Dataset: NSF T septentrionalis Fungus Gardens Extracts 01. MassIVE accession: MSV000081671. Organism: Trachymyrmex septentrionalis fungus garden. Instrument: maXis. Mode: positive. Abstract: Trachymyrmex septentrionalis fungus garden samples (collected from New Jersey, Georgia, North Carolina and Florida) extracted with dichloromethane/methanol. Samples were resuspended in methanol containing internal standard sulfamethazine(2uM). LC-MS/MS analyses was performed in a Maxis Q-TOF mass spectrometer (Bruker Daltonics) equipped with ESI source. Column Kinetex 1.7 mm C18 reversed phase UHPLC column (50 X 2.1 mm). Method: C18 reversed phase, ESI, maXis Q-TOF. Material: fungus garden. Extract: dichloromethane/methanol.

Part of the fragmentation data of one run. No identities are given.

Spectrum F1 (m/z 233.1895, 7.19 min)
(200.1031,6) (201.1333,5) (203.1441,6) (217.1579,100) (218.1628,35) (233.1926,53).

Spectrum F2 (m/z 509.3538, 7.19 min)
(200.1020,8) (214.1917,8) (242.0813,9) (359.1541,9) (395.2534,9) (410.2856,9) (438.8374,8) (461.2770,9) (495.3503,23) (507.3278,100).

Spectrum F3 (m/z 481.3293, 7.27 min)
(201.1592,14) (224.1187,10) (232.1376,10) (262.1805,11) (273.1526,11) (350.2126,13) (440.3255,10) (458.3322,13) (465.3406,10) (481.3253,100).

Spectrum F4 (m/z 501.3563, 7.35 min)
(218.0835,8) (219.0394,7) (221.0419,9) (297.0548,9) (335.2273,17) (338.2393,8) (355.3072,6) (360.1565,7) (468.4352,6) (501.3513,100).

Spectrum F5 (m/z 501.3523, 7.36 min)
(190.0533,11) (205.0622,13) (235.0115,10) (335.2229,29) (414.1201,10) (419.1218,10) (487.3200,10) (499.3360,9) (499.3606,11) (501.3553,100).

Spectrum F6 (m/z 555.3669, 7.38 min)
(192.0182,10) (218.1157,11) (245.1559,17) (294.1934,11) (323.0442,11) (364.2873,11) (399.2439,12) (493.2826,12) (537.3422,13) (555.3693,100).

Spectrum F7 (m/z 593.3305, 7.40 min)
(184.0721,7) (271.1701,12) (287.0472,8) (290.2135,7) (392.3007,8) (455.2437,8) (513.2476,9) (527.3033,8) (591.3515,8) (593.3278,100).

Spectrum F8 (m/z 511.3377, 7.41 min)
(227.1402,18) (239.1791,18) (281.1456,18) (285.1903,21) (373.7949,21) (453.3469,18) (493.3291,100) (497.3247,33) (509.3539,26) (511.3356,44).

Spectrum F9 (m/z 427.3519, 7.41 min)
(176.1493,76) (188.1517,91) (189.1656,100) (203.1030,61) (209.1259,62) (253.1922,77) (270.2268,62) (321.2113,68) (349.2778,73) (425.3488,77).

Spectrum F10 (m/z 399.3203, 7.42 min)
(184.0721,35) (197.1352,33) (205.1985,32) (211.1517,47) (215.1427,28) (256.2648,100) (272.2560,29) (284.0590,26) (286.2018,28) (397.3011,32).

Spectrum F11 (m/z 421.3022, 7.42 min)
(191.1097,13) (201.1652,15) (213.1580,19) (217.0941,14) (246.9124,11) (267.2119,17) (291.2368,14) (405.3562,16) (419.2627,12) (421.3031,100).

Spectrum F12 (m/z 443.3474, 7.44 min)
(181.1222,100) (201.1655,63) (251.1385,53) (283.2688,57) (297.2108,66) (301.2208,42) (312.2903,42) (341.3235,72) (405.3273,58) (406.3201,45).

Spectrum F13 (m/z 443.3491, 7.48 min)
(183.1192,91) (189.1644,97) (221.1369,67) (243.1728,89) (283.2588,99) (340.3161,90) (341.3250,100) (407.3339,98) (425.3463,98) (441.3337,73).

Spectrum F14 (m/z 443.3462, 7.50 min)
(173.1321,57) (177.1760,48) (191.1478,48) (199.1501,63) (257.2309,56) (286.1907,54) (353.2914,56) (355.2196,50) (423.3642,100) (441.4068,50).

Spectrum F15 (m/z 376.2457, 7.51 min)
(204.0978,10) (208.1216,21) (237.0757,12) (264.1173,55) (264.1486,12) (285.1079,12) (317.2258,30) (339.2173,24) (361.2361,10) (376.2414,100).

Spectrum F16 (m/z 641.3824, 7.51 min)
(376.2477,8) (477.3350,13) (478.3337,9) (490.1980,9) (491.2019,11) (579.3195,13) (621.2766,9) (639.2659,9) (639.3492,13) (641.3792,100).

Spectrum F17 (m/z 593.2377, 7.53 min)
(302.1993,5) (428.3614,6) (447.1487,5) (509.3652,6) (533.2191,17) (534.2354,5) (535.2217,10) (565.2358,14) (576.4630,5) (593.2408,100).

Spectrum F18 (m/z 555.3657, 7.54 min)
(205.1988,4) (209.1339,4) (251.1817,4) (453.2960,4) (519.3291,4) (529.3605,5) (531.3660,4) (537.3502,6) (553.2943,7) (555.3673,100).

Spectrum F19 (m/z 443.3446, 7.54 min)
(189.1013,37) (191.1777,46) (272.2092,47) (277.2495,46) (283.2690,41) (287.2385,38) (359.2924,78) (385.2709,62) (395.3248,42) (407.3312,100).

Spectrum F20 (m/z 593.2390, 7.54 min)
(245.1292,7) (304.0603,9) (361.2764,7) (487.2087,8) (489.2323,8) (509.2940,9) (533.2162,13) (553.3059,8) (562.3188,8) (593.2346,100).

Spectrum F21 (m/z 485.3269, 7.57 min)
(239.1780,66) (269.1414,72) (294.2573,56) (313.2580,100) (353.2357,84) (411.3267,60) (453.3178,69) (482.3728,84) (483.3534,78) (485.3221,61).

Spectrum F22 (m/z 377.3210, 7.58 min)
(197.1300,45) (198.1320,15) (199.1538,20) (215.1252,20) (224.1488,26) (251.1771,23) (252.1809,18) (253.1987,23) (293.2316,40) (377.3222,100).

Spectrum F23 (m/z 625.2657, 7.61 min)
(529.2183,24) (547.2385,52) (549.2396,27) (575.2272,21) (589.2489,57) (607.2522,100) (608.2536,43) (609.2638,23) (623.2548,42) (625.2717,82).

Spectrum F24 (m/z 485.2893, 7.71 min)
(183.1167,25) (185.1296,27) (217.1190,38) (219.1762,32) (236.1305,53) (254.1358,35) (314.2307,36) (407.3315,31) (482.3413,27) (483.3407,100).

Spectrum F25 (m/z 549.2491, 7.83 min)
(421.2383,5) (447.2115,3) (461.1909,4) (493.2625,9) (521.2532,33) (522.2603,6) (523.2690,6) (533.2526,24) (534.2591,5) (549.2478,100).

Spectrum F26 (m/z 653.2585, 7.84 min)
(493.2231,16) (494.2299,18) (517.2257,14) (535.2325,13) (568.2700,27) (579.2228,100) (580.2234,27) (594.2562,12) (621.2280,21) (653.2661,50).

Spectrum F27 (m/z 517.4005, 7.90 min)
(189.1645,58) (191.1810,100) (203.1798,83) (204.1826,20) (205.1939,37) (222.1871,22) (411.3625,80) (412.3690,34) (439.3531,21) (479.3550,29).

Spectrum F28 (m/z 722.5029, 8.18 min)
(186.1113,31) (474.3796,36) (499.3692,30) (510.4156,34) (528.4276,51) (542.4413,100) (543.4488,32) (687.3992,40) (719.4948,34) (720.4810,26).

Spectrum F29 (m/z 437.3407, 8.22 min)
(189.1637,65) (201.1624,55) (203.1743,80) (204.1815,81) (239.1756,100) (255.2067,53) (285.1840,57) (307.2399,52) (324.1792,98) (391.3364,70).

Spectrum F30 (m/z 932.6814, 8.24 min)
(477.3332,100) (478.3359,39) (479.3412,8) (495.3446,23) (496.3485,6).

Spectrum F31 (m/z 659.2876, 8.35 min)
(184.0704,13) (285.0444,15) (313.2665,16) (363.2235,13) (569.2709,28) (601.2358,13) (629.2426,14) (639.3100,22) (657.4143,18) (659.2894,100).

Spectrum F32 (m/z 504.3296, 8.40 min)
(190.1211,14) (236.1286,37) (252.1273,15) (254.1425,23) (332.1775,37) (392.2039,32) (393.2005,17) (444.3077,86) (445.3189,20) (504.3322,100).

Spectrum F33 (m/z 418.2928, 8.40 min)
(187.2157,16) (239.2321,19) (265.1008,20) (266.9467,18) (307.1713,25) (314.1423,20) (337.2133,20) (341.2761,16) (364.3028,18) (418.2866,100).

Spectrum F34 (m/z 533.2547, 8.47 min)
(435.2585,7) (447.2315,4) (462.2748,4) (474.2383,5) (475.2444,3) (490.2281,4) (507.2683,7) (508.2824,4) (520.2454,3) (533.2566,100).

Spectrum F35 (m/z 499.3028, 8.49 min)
(188.1071,4) (219.0874,4) (219.1718,4) (335.2156,18) (423.3195,5) (446.1490,4) (483.3646,4) (484.3496,8) (497.3561,8) (499.3001,100).

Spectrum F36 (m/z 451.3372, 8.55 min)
(175.1157,16) (190.1765,18) (227.0469,15) (248.1567,15) (309.2072,15) (337.2537,13) (363.2636,11) (390.3486,14) (392.3276,20) (451.3377,100).

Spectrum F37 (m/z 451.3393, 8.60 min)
(179.1654,12) (184.0658,12) (184.1398,10) (201.1547,13) (216.1875,11) (223.1487,10) (231.1396,11) (368.3364,10) (391.3102,18) (451.3391,100).

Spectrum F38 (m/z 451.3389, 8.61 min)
(177.1303,18) (187.1481,12) (203.1093,12) (215.1784,28) (221.1152,13) (234.1155,11) (289.1618,12) (391.3205,19) (420.3373,12) (451.3415,100).

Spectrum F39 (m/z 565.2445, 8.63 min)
(492.2110,15) (503.2432,49) (504.2445,14) (521.2528,43) (522.2562,24) (535.2704,42) (536.2727,18) (537.2625,14) (563.2630,99) (565.2429,100).

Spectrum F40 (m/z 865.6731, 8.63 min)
(377.3057,4) (437.3225,28) (438.3267,8) (451.3401,100) (452.3394,11) (465.3627,6) (804.5438,5).

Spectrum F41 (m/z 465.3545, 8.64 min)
(190.1295,16) (208.1305,9) (225.0402,8) (232.1339,15) (250.1356,9) (264.1952,11) (353.2257,8) (405.3292,26) (463.3128,23) (465.3508,100).

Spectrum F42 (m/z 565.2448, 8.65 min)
(492.2137,19) (493.2610,12) (503.2408,33) (504.2428,24) (521.2523,42) (522.2529,24) (535.2706,42) (537.2473,18) (563.2635,85) (565.2467,100).

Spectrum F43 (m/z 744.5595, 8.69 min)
(184.0716,38) (272.2582,100) (275.2352,57) (276.2419,37) (484.3586,93) (546.4911,41) (571.4747,32) (601.5207,63) (603.5323,66) (740.6191,41).

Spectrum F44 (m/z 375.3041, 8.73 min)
(195.1127,19) (207.1139,20) (209.1351,25) (211.1497,18) (223.1469,25) (235.1485,60) (249.1648,51) (250.1710,100) (251.1799,49) (375.3016,96).

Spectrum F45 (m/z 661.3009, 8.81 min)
(459.2175,34) (473.2343,47) (487.2497,25) (515.2445,75) (516.2471,26) (547.2686,24) (575.2644,100) (576.2694,47) (601.2848,23) (661.3026,50).

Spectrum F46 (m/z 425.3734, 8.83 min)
(191.1786,41) (215.1738,30) (219.1730,100) (241.1973,27) (244.1911,26) (269.2280,28) (273.2212,58) (285.2184,26) (287.1966,46) (409.3461,46).

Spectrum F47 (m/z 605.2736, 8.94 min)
(177.0560,1) (487.2446,2) (488.2502,1) (518.2274,1) (545.2513,11) (546.2584,7) (547.2624,2) (573.2513,2) (574.2639,1) (605.2736,100).

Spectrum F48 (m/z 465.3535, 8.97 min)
(201.1649,15) (207.2068,15) (213.1609,19) (227.1808,14) (237.1629,17) (381.3505,100) (382.3535,39) (399.3606,24) (428.3596,19) (463.3468,46).

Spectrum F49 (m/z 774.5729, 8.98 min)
(184.0748,100) (261.2193,35) (273.2166,62) (275.2368,73) (278.2584,40) (286.2747,57) (290.2455,35) (308.2617,39) (576.4888,37) (771.5906,36).

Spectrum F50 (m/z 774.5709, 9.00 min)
(184.0743,75) (275.1960,38) (286.2727,68) (290.2473,85) (491.3737,35) (573.4928,37) (599.4988,100) (607.2930,51) (608.2888,35) (772.6281,33).

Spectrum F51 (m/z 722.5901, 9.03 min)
(460.3583,43) (461.3789,9) (484.3662,8) (498.3839,8) (508.4375,9) (526.4412,12) (527.4556,8) (578.5161,11) (683.3190,9) (722.5862,100).

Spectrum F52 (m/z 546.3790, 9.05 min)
(165.0602,7) (165.0970,5) (183.0690,7) (432.2377,8) (433.2338,6) (434.2538,28) (437.2170,11) (438.3101,5) (544.3672,17) (546.3771,100).

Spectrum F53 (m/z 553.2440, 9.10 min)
(217.1844,7) (463.2171,10) (484.0254,6) (493.1818,15) (493.2137,11) (520.3714,8) (551.2764,14) (551.3505,11) (551.3935,9) (553.2422,100).

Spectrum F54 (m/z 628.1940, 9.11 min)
(223.0658,54) (224.0673,31) (225.0424,28) (281.0512,18) (285.0082,42) (299.0604,58) (355.0699,100) (356.0678,38) (357.0659,17) (359.0286,27).

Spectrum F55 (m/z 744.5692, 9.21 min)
(484.3647,35) (485.3674,22) (496.3686,10) (601.5150,21) (602.5157,12) (603.5340,33) (663.4919,15) (685.4764,24) (740.6240,14) (744.5797,100).

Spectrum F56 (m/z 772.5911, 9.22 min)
(184.0728,78) (257.2254,33) (274.2523,62) (275.2394,85) (292.2632,70) (300.2900,100) (301.2923,28) (556.5063,25) (574.5190,72) (592.5350,44).

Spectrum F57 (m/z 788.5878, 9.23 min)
(184.0743,100) (257.2239,14) (273.2258,17) (274.2529,21) (275.2363,17) (290.2474,29) (292.2629,14) (300.2892,28) (308.2571,14) (556.5129,11).

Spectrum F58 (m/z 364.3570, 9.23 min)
(184.1665,11) (191.1801,10) (196.1717,10) (198.1853,13) (226.2265,15) (231.1501,16) (252.2331,9) (259.2449,9) (282.2747,26) (364.3622,100).

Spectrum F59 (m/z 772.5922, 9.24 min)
(184.0744,60) (257.2273,52) (274.2509,32) (275.2351,98) (276.2363,26) (280.2631,32) (292.2613,75) (300.2906,100) (574.5200,54) (592.5266,27).

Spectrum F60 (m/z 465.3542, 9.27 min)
(190.0843,20) (199.1453,12) (210.1132,10) (213.1753,10) (225.0550,8) (241.1865,9) (277.1436,10) (407.3550,10) (463.3373,12) (465.3546,100).
